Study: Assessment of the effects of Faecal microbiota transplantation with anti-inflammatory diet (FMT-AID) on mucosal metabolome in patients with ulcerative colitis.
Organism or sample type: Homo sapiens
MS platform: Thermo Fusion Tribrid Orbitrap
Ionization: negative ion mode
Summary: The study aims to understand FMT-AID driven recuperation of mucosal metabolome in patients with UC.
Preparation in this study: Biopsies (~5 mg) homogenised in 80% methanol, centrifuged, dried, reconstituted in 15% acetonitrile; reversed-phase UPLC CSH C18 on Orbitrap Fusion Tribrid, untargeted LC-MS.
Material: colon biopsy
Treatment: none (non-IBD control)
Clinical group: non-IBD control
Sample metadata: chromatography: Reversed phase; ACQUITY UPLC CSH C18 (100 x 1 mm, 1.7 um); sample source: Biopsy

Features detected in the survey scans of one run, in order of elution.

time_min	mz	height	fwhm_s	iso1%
2.00	213.873	1.1e4	28	-
2.00	144.030	8.4e3	92	-
2.03	220.855	8.2e4	12	-
2.03	222.811	7.3e4	9	-
2.03	104.954	4.6e4	39	-
2.03	135.902	3.1e4	55	-
2.03	174.978	2.3e4	18	-
2.03	219.857	2.2e4	12	-
2.03	386.086	1.9e4	23	-
2.03	216.822	1.6e4	7	-
2.03	187.003	1.1e4	23	-
2.03	230.921	1.1e4	7	-
2.03	244.046	1.0e4	23	-
2.03	231.871	9.9e3	34	-
2.03	277.877	9.5e3	36	-
2.03	136.932	8.0e3	21	-
2.06	217.866	8.5e4	34	-
2.06	185.875	6.7e4	12	17
2.06	219.845	6.3e4	18	-
2.06	277.861	4.0e4	11	-
2.06	267.848	4.0e4	32	-
2.06	279.839	3.8e4	11	-
2.06	279.858	3.4e4	11	-
2.06	253.827	3.3e4	14	-
2.06	150.980	2.6e4	12	-
2.06	227.905	2.2e4	12	-
2.06	261.813	2.2e4	12	-
2.06	233.878	2.1e4	16	-
2.06	285.874	2.1e4	11	-
2.06	184.879	1.9e4	11	-
2.06	408.068	1.9e4	16	-
2.06	234.933	1.7e4	12	-
2.06	287.871	1.7e4	9	-
2.06	339.853	1.6e4	11	-
2.06	241.824	1.6e4	9	-
2.06	281.855	1.5e4	11	-
2.06	229.902	1.3e4	7	-
2.06	243.881	1.2e4	9	-
2.06	260.816	1.1e4	9	-
2.06	136.894	9.0e3	27	-
2.06	158.847	8.8e3	39	-
2.06	271.057	8.7e3	12	-
2.06	223.840	8.0e3	12	-
2.06	273.850	7.6e3	7	-
2.09	172.962	8.6e4	12	-
2.09	228.846	5.7e4	11	-
2.09	265.851	5.4e4	34	-
2.09	244.858	4.6e4	11	-
2.09	221.843	4.2e4	32	-
2.09	258.819	3.5e4	12	-
2.09	256.822	3.4e4	12	-
2.09	299.829	3.4e4	11	26
2.09	230.843	3.3e4	11	-
2.09	246.855	2.9e4	9	-
2.09	275.880	2.7e4	41	-
2.09	174.959	2.6e4	14	-
2.09	315.833	2.6e4	14	-
2.09	231.881	2.5e4	16	-
2.09	229.874	2.4e4	39	-
2.09	229.882	2.1e4	11	-
2.09	341.850	1.6e4	12	-
2.09	317.831	1.5e4	16	-
2.09	238.025	1.3e4	20	-
2.09	228.886	1.2e4	7	-
2.09	200.851	1.2e4	11	-
2.09	303.823	1.2e4	7	-
2.09	405.901	1.0e4	9	-
2.09	367.927	9.6e3	12	-
2.09	295.903	9.0e3	14	-
2.09	234.912	8.7e3	16	-
2.09	112.040	7.6e3	32	-
2.09	300.902	6.9e3	12	-
2.12	278.829	5.8e4	11	-
2.12	280.826	3.9e4	9	-
2.12	263.852	3.7e4	12	-
2.12	335.857	2.8e4	11	-
2.12	208.985	2.3e4	21	-
2.12	176.875	2.3e4	12	-
2.12	337.854	1.6e4	11	-
2.12	163.897	1.4e4	16	-
2.12	240.950	1.1e4	11	-
2.12	403.904	9.8e3	9	-
2.12	325.862	9.8e3	20	-
2.12	384.099	9.2e3	20	-
2.12	90.995	7.4e3	41	-
2.15	242.007	3.6e4	18	-
2.15	212.981	2.6e4	23	-
2.15	302.066	2.4e4	30	-
2.15	289.937	2.3e4	46	-
2.15	140.994	1.9e4	11	-
2.15	183.848	1.1e4	11	-
2.15	132.868	1.1e4	11	-
2.15	174.964	1.0e4	7	-
2.15	119.907	9.5e3	11	-
2.15	238.875	8.3e3	7	-
2.15	158.014	8.1e3	73	-
2.18	73.029	4.5e4	16	-
2.18	231.015	3.5e4	18	-
2.18	185.007	3.1e4	12	-
2.18	91.013	2.9e4	18	-
